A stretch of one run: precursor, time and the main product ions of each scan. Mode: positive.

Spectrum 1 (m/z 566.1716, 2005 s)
mz,intensity
184.0494,25
184.9764,4
187.1064,2
194.9886,4
282.0710,6
370.7139,4
372.0607,4
373.1314,4
393.3384,4
397.2599,3
462.2988,3
479.1056,7
485.5163,4
491.4772,5
493.4605,9
503.7424,3
504.3575,2
507.3966,4
509.3459,9
511.3047,3
521.2120,9
522.1662,20
531.4188,4
533.4641,4
535.4549,3
548.4871,100
549.4381,86
550.4437,10

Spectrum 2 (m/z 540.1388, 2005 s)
mz,intensity
123.1280,5
180.1283,4
181.0106,5
184.1357,5
281.1232,7
283.1301,18
285.0228,7
286.2898,4
309.3159,5
327.3446,4
389.4576,4
410.4285,5
427.4766,4
436.4176,4
437.2158,5
452.3442,5
466.1725,7
477.3972,28
479.5361,11
480.3730,18
482.3611,10
495.4358,20
504.4209,4
505.2240,14
507.1011,29
521.3666,9
522.4890,62
523.3364,100

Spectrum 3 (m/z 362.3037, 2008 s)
mz,intensity
121.0226,4
123.0774,3
135.0731,5
149.1111,5
161.0645,7
163.1065,5
175.0930,6
177.1761,3
189.0998,11
203.1383,10
204.1048,3
209.1120,3
215.1968,5
217.2368,4
223.1233,5
229.2654,3
235.1822,4
249.2235,6
261.2502,4
263.1950,5
270.2773,4
275.1752,6
285.1906,5
289.2726,3
295.2853,7
313.2426,13
344.1665,4
345.2971,100

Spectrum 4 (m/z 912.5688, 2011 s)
mz,intensity
91.0539,5
93.0698,5
95.0850,2
105.0696,3
107.0853,2
117.0696,3
119.0843,3
121.1007,2
124.9369,6
131.0850,5
133.1002,3
142.9470,2
145.1003,3
176.9913,8
184.0718,9
198.9725,4
373.2097,6
374.2120,4
385.2713,55
509.2006,100
510.2040,69
527.2111,47
528.2138,43
561.2551,3
583.2361,5
584.2415,6
838.4294,34

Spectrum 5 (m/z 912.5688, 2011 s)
mz,intensity
385.2350,100
385.8497,5
509.2084,17
510.2014,18
511.1968,4
528.2516,3
695.4969,2
838.4561,5
849.5931,3
867.4686,6

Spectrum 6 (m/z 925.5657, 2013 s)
mz,intensity
275.1551,3
287.1576,4
319.2428,4
370.2939,2
385.3098,10
521.1892,2
523.2903,10
525.0062,3
540.7347,6
541.3588,100
665.3673,4
676.7233,4
740.5665,6
741.2150,2
772.5602,2
783.7928,2
833.5631,3
851.5726,3
864.5538,3
865.5824,10
866.8213,4
889.5361,4
895.5325,8
903.7412,3
905.6588,4
907.6902,59
908.7788,3
915.5712,3

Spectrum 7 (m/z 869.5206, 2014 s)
mz,intensity
184.0435,6
293.1998,11
295.0928,7
311.1797,8
312.2780,11
313.2104,7
385.3182,85
386.2138,84
387.2211,78
389.3231,9
483.2881,11
484.3127,8
485.3550,8
503.4553,7
507.4337,11
637.4966,7
668.3804,9
683.5258,10
684.6844,65
695.3964,10
696.6804,7
697.5944,45
771.6399,20
810.6433,27
813.3782,8
833.6219,13
851.5057,100
869.5253,31

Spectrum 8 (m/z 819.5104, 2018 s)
mz,intensity
93.0695,3
95.0849,4
119.0841,2
124.9996,3
129.0538,2
184.0720,100
185.0762,9
186.0737,2
293.2245,6
311.2338,10
329.2458,2
337.2713,38
385.2714,13
403.2880,2
636.4648,3
647.4992,9
665.5059,2
819.5135,10

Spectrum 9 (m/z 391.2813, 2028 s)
mz,intensity
71.0873,12
113.0415,33
148.9442,100
166.9576,22
247.0027,10
259.9919,3
261.0628,21
275.1336,9
279.0743,89
373.2833,6

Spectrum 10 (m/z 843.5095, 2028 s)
mz,intensity
119.0849,4
120.9653,23
121.1003,4
124.9989,3
184.0720,100
185.0753,7
311.2345,4
337.2712,14
338.2742,17
339.2772,8
360.2579,3
361.2722,5
385.2710,12
386.2754,10
387.2786,8
407.2552,10
408.2567,15
409.2596,10
457.2282,4
458.2319,7
459.2104,3
488.2070,5
489.2056,11
505.2323,5
506.2300,16
507.2337,10
671.4962,5
843.5090,19

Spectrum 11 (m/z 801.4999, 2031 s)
mz,intensity
91.0541,2
93.0693,3
95.0852,5
98.9839,4
105.0693,2
109.1004,3
119.0853,3
121.1005,2
124.9993,6
131.0853,3
133.1008,3
135.1161,2
155.0093,8
161.1313,3
184.0722,100
185.0759,11
185.1312,2
293.2245,4
311.2355,5
337.2723,10
385.2710,4
573.4656,3
801.4977,2

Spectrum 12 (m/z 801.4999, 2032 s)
mz,intensity
184.0138,19
311.2173,12
337.1984,53
338.3057,5
361.3929,4
385.2988,29
465.2469,6
473.2818,4
555.5961,4
573.5297,9
600.2188,4
616.5044,4
619.5605,4
642.4800,16
647.6093,9
660.5522,11
677.6001,7
678.5540,4
683.6544,4
709.5767,7
727.4954,15
741.4688,6
742.4502,5
743.5419,6
758.6593,4
765.4716,4
783.5282,100
784.4827,10

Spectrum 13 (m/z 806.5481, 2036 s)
mz,intensity
184.0693,5
339.2954,2
603.5518,15
621.5209,100
622.2227,4
665.5328,9
747.5391,2
788.5258,11

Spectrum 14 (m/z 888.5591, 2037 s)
mz,intensity
351.3029,4
361.1810,47
385.2820,56
387.2495,4
407.3743,4
485.2921,22
486.1956,21
487.1539,22
505.2101,100
509.1966,19
510.2078,27
511.2239,5
521.2581,4
615.4362,3
632.4729,4
703.7382,14
705.6353,4
801.4988,10
802.7430,3
806.8275,5
814.4093,17
825.5345,6
828.4160,3
829.6415,5
843.5049,6
852.5905,4
870.6246,15
871.5685,21

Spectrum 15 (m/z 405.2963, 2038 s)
mz,intensity
99.1102,32
100.1256,2
113.1350,16
127.1466,27
141.0145,40
148.9826,37
203.0332,3
211.1659,5
232.9774,10
247.0294,100
261.0842,37
265.1114,9
275.1663,36
279.1162,6
289.0748,63
293.1863,7
300.0405,2
307.2186,13
342.3291,4
345.3275,6
347.3071,2
348.2352,3
349.1976,6
360.2119,6
369.4019,3
387.2699,55
388.3038,11
389.4530,3

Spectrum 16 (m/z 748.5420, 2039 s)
mz,intensity
183.9996,100
364.1992,14
385.2565,7
388.3256,3
496.3005,8
607.5541,3
650.6049,3
730.5256,53
731.3986,5

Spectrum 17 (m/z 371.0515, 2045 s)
mz,intensity
128.9958,6
147.0260,6
160.9995,3
194.9800,20
203.0542,3
241.1007,4
244.2123,2
258.2508,2
259.1168,16
260.2104,2
268.8271,3
287.0181,3
288.2020,2
294.9736,7
311.0548,8
313.1992,3
325.3814,2
328.9424,77
329.8218,3
353.0028,21
354.0831,3
355.0300,100

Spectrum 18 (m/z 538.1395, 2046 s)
mz,intensity
222.9832,3
281.0666,10
282.0578,3
283.0149,8
297.1093,4
299.0484,8
503.1431,2
505.1123,16
519.8646,6
521.0534,100

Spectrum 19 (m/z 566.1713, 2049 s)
mz,intensity
104.1065,75
164.8692,5
184.0719,100
195.0341,13
261.0399,5
265.2084,5
278.2324,5
372.0581,8
467.2166,5
503.5858,5
526.8254,5
540.3224,5

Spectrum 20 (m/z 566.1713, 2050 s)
mz,intensity
184.0726,12
223.0079,6
267.1552,4
280.9829,4
283.3169,4
325.1240,4
356.1015,4
369.3959,74
371.0513,20
371.9723,54
419.4803,4
425.4733,3
436.2005,4
449.3121,5
463.3623,5
477.3593,6
478.3434,6
479.3120,4
491.4534,7
502.8522,12
506.6502,5
520.2705,7
521.2650,32
522.1583,4
528.1956,4
547.5971,26
548.4388,100
549.5929,17

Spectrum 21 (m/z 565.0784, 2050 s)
mz,intensity
92.0052,4
92.9595,4
100.0404,3
100.9338,3
101.0873,3
104.1064,65
116.9671,15
139.9279,4
184.0716,33
195.0346,100
224.1126,4
237.7740,3
268.9486,8
274.9546,4
310.9946,11
329.0048,15
342.1562,4
371.0502,12
418.8762,4
427.5145,4
480.8778,4
509.1281,6

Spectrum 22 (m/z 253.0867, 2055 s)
mz,intensity
123.1299,2
138.1219,28
139.1397,5
154.1041,4
178.1484,13
193.1354,9
194.1810,5
195.0419,16
196.1069,72
197.0172,3
210.9945,30
217.2714,5
235.1969,100
236.1780,39

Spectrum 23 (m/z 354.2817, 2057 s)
mz,intensity
103.0774,100
175.0238,62
266.9760,3
336.3069,8
337.2891,31

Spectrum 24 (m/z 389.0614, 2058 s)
mz,intensity
105.0951,6
122.0840,7
149.0811,10
166.9297,12
176.1800,11
179.0995,7
187.1385,7
220.2358,10
226.2611,6
229.2882,10
236.1821,6
238.2706,7
244.1941,12
261.1847,8
275.1334,12
277.1997,7
279.2401,7
288.2932,33
289.2458,15
291.3496,7
315.1491,8
326.3713,8
332.3759,7
344.4225,14
360.3878,8
370.3163,88
371.2750,100
372.2957,14

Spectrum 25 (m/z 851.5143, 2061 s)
mz,intensity
93.0698,3
119.0837,2
121.1008,2
124.9988,4
135.1161,2
173.1312,2
184.0721,100
185.0755,13
286.9888,7
311.2342,5
385.2718,8
386.2784,3
387.2875,13
764.4877,14
851.5134,17

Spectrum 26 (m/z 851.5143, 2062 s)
mz,intensity
184.0169,27
287.0726,15
312.3088,8
385.3823,65
387.3167,100
467.4978,9
497.1866,7
578.7209,11
609.5365,9
637.9486,13
651.5034,9
662.8981,10
666.6787,51
697.5465,10
710.4258,9
711.5419,18
742.9967,8
763.5533,15
764.5798,37
765.5325,12
777.7015,12
778.9241,9
791.5690,20
792.7229,41
815.5397,21
819.5922,12
821.8251,15
833.5792,93

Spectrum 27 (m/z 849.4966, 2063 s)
mz,intensity
184.0476,12
269.1418,18
293.2676,21
313.3593,13
385.3365,56
387.4379,14
520.4280,14
533.3406,12
550.5046,11
575.3676,11
621.5002,25
641.3242,11
642.5928,13
664.6383,18
678.7485,10
695.5217,28
731.5306,13
763.5554,10
773.5651,14
775.5017,29
784.0637,10
786.5559,11
789.3718,38
790.4150,40
813.6107,12
831.0532,25
831.6831,100
832.4934,19

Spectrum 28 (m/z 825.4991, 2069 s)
mz,intensity
124.9992,3
184.0721,100
185.0757,12
311.2346,3
361.2710,3
385.2693,3
825.5015,10

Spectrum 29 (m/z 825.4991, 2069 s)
mz,intensity
184.0211,58
185.0136,9
269.2143,11
287.1071,4
293.2865,7
311.2404,12
361.2137,48
363.3238,8
367.4064,4
383.2465,9
385.2317,51
465.3145,6
495.3235,5
497.3111,4
499.5108,4
579.5433,8
597.5556,13
627.1305,4
640.5454,5
649.5293,5
653.5275,5
671.4658,22
672.4200,5
684.8263,4
733.6023,23
751.5282,27
766.5077,4
807.6603,100

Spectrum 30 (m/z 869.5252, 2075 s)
mz,intensity
99.0039,4
107.0849,4
120.9653,6
131.0849,4
146.9809,5
182.8118,4
184.0721,100
185.0754,9
207.9977,9
235.0022,4
269.2274,3
285.2399,5
311.2336,5
314.1986,4
320.0728,4
343.1918,6
385.2714,16
387.2874,29
394.4118,4
414.9734,4
451.4775,3
479.1793,4
552.7006,4
697.5132,8
699.9603,4
715.5264,5
767.1562,3
869.5284,36

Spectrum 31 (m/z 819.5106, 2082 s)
mz,intensity
95.0853,3
120.9653,8
121.1002,3
124.9983,3
129.0541,4
135.1154,2
147.1150,2
148.8285,2
161.1328,2
184.0720,100
185.0753,10
222.2194,2
269.2232,4
293.2245,5
311.2344,8
337.2712,42
338.2725,4
362.2757,3
383.2522,3
385.2704,11
458.2274,2
482.2334,4
483.2481,4
573.4610,5
647.4977,10
665.5046,4
693.1484,2
819.5150,18

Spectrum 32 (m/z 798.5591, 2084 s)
mz,intensity
183.9887,100
613.6032,3
657.5741,10
658.4791,2
698.6666,2
739.5397,12
740.4342,2
780.5372,36
781.6366,4

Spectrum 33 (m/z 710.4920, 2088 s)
mz,intensity
184.0837,43
184.9955,21
185.9784,12
387.4011,13
426.4053,18
431.3690,9
452.1180,16
464.3009,10
473.3435,11
522.3912,9
532.6848,14
545.4957,10
548.5543,14
569.6791,40
574.5950,27
581.5658,11
586.4195,25
609.5038,10
612.5873,34
628.4877,20
651.2908,18
652.4685,11
653.4182,19
656.5293,9
665.0894,35
692.4900,100
693.1500,19
701.1270,14

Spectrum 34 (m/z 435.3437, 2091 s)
mz,intensity
177.1477,4
191.1314,4
225.1254,8
239.0845,9
253.0905,14
263.2235,4
267.1021,19
277.2411,6
281.1096,40
291.1874,5
295.1418,61
301.2287,4
305.2255,4
309.1844,69
321.0416,5
323.1105,100
324.9200,7
337.1735,80
347.1768,4
351.1967,88
365.1814,63
375.1998,6
379.2090,56
379.9641,6
389.3591,5
399.3280,6
417.2915,40
418.2758,4

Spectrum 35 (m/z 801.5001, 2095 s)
mz,intensity
95.0851,3
124.9991,3
155.0094,4
184.0721,100
185.0757,11
269.2248,3
293.2240,4
311.2350,5
337.2715,21
385.2703,6
573.4623,2
801.4990,10

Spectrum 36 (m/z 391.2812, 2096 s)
mz,intensity
71.0517,12
113.0721,41
148.9450,91
166.9364,23
232.9490,2
261.0105,24
279.0545,100
373.2672,8
374.2968,2

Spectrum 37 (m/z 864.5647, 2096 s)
mz,intensity
93.0695,3
95.0852,4
124.9369,4
124.9991,3
131.0832,2
176.9911,6
184.0721,100
198.9732,3
337.2716,44
373.2127,2
385.2715,27
461.2018,22
462.2050,18
479.2119,18
480.2136,16
485.2013,2
509.2007,24
510.2047,31
527.2120,16
528.2141,22
681.4993,3
789.4108,2
790.4302,32

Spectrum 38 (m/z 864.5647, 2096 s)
mz,intensity
184.0766,3
337.2237,100
337.9079,5
361.3264,5
385.2626,88
461.1855,9
462.2244,14
463.3263,3
480.2873,3
509.2299,15
510.2027,21
511.3027,3
528.2648,6
647.5853,4
679.5914,5
783.6027,3
790.5092,15
801.4261,7
805.7346,2
819.5106,9
846.5483,20

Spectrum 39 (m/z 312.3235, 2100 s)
mz,intensity
81.1059,6
121.0739,8
125.0607,6
137.0712,9
138.1591,7
183.1491,8
210.1539,6
214.0587,13
224.0875,13
229.9774,6
237.1055,12
238.2419,7
240.1224,22
252.0877,28
253.2231,14
254.1092,6
255.3121,14
256.1821,10
267.1986,18
270.1948,6
271.0129,10
276.2419,11
277.1967,11
278.1036,5
280.3178,5
294.0761,95
295.1528,100
296.0350,8

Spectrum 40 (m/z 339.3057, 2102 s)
mz,intensity
224.2737,2
247.2653,3
265.1421,5
272.2771,6
279.0991,5
290.2283,14
303.3012,2
321.2617,18
322.2773,100

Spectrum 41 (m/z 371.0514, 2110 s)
mz,intensity
128.9763,7
146.9633,9
160.9790,3
194.9926,23
203.1140,3
241.1776,7
259.1250,26
266.9933,5
268.9836,4
286.7412,3
295.0559,11
311.0179,16
325.3459,3
328.9597,100
329.9769,3
335.2796,3
336.3005,3
339.1572,2
353.0262,35
354.9871,81
355.8386,2

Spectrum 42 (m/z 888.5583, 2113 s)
mz,intensity
361.3356,82
385.2993,100
483.2082,8
485.1581,87
486.3294,39
487.3279,12
503.2811,11
505.2770,9
509.1887,56
510.2725,53
511.2462,38
632.6320,9
645.5183,9
703.7313,16
705.5745,8
722.4407,10
801.5116,30
806.4387,8
807.5768,25
814.5330,32
815.5333,18
825.6005,15
829.8912,17
843.6548,25
844.3939,11
852.4872,14
870.6946,42
871.5358,12

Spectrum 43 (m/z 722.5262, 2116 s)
mz,intensity
184.0346,46
450.3030,36
468.2991,92
478.3308,38
496.3200,100
497.0362,3
663.5203,3
704.5782,15
705.5074,3

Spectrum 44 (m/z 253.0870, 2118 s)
mz,intensity
111.1411,2
138.0917,26
139.0723,2
156.0943,2
168.8613,3
178.1737,14
179.1404,2
180.1554,3
193.1177,9
194.0730,4
194.9742,9
196.1266,66
207.1479,5
210.2639,5
210.9979,21
217.1789,6
221.0865,8
235.1277,100
236.1658,39

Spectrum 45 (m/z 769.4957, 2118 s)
mz,intensity
104.1066,2
155.0105,2
184.0721,100
185.0757,14
187.1461,4
201.1616,2
247.1819,2
257.2268,2
267.2095,9
285.2204,9
313.2714,31
315.2283,2
341.2473,5
359.2553,22
399.1810,2
586.4546,3
586.5054,3
597.4904,4
628.5314,5
706.0347,2

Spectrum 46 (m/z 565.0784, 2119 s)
mz,intensity
95.0841,7
104.1063,14
116.9674,12
141.8138,4
149.0451,6
155.1435,5
159.0181,5
184.0720,36
195.0346,100
219.0837,5
229.1778,52
230.1815,23
238.2510,5
253.1391,10
268.9484,6
310.9927,9
329.0052,21
337.2331,8
358.2328,4
371.0514,20
392.2346,4
478.4384,5

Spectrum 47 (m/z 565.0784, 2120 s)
mz,intensity
184.0117,6
229.1547,5
230.2026,3
253.1402,2
336.1449,40
337.2591,27
371.0236,100
423.4157,3
424.3224,5
477.1471,3
483.2346,3
507.3600,3
509.2431,6
546.5354,11
547.5046,14
549.4545,2

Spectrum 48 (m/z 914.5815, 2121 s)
mz,intensity
385.2130,78
386.1442,2
387.2586,100
509.2443,19
510.1630,24
511.1841,21
512.2134,14
527.2090,2
528.4055,5
563.9039,2
697.6244,7
840.4523,14
841.5944,2
851.5980,6
855.8097,2
869.5898,10
896.4471,8
897.5190,3

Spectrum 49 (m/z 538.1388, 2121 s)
mz,intensity
104.1066,62
149.0440,78
150.0459,6
151.0405,15
167.0544,26
184.0725,41
221.0819,11
223.0619,9
225.0576,7
239.0913,7
280.2630,8
281.0493,41
282.0517,16
283.0459,51
299.0595,85
300.0600,39
301.0573,100
310.7859,6
328.3986,5
345.9730,8
346.9697,30
359.0351,8
360.0232,8
361.0237,21
397.3646,10
415.0338,7
416.0377,8
417.0319,57

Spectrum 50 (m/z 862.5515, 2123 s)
mz,intensity
97.0787,4
181.2154,4
184.0721,100
207.9966,24
402.6721,4
412.7699,4
431.0832,5
450.2461,5
450.7308,4
461.2028,7
485.2025,36
503.2131,16
508.1693,4
509.1971,12
549.6282,4
551.9662,4
560.2215,5
567.4911,5
573.7093,5
623.5081,4
774.5259,5
775.5144,7

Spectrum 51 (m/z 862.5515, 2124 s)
mz,intensity
184.0883,10
461.2193,30
462.0082,9
485.2668,100
506.5443,4
509.2686,71
509.9164,6
519.4965,5
537.4116,5
606.3763,5
645.4434,5
655.6978,8
660.5195,14
673.7933,5
677.6107,31
721.7295,6
773.1021,4
775.6663,14
788.4629,12
789.4995,4
790.7283,5
802.9319,4
803.6309,23
804.5144,7
819.5865,4
832.4478,4
844.6680,51
845.7040,8

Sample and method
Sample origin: Mus musculus
Sample: method: LC-MS/MS lipidomics, HSS T3 column, Velos Orbitrap, positive mode; material: lung; strain: C57BL/6J
Title: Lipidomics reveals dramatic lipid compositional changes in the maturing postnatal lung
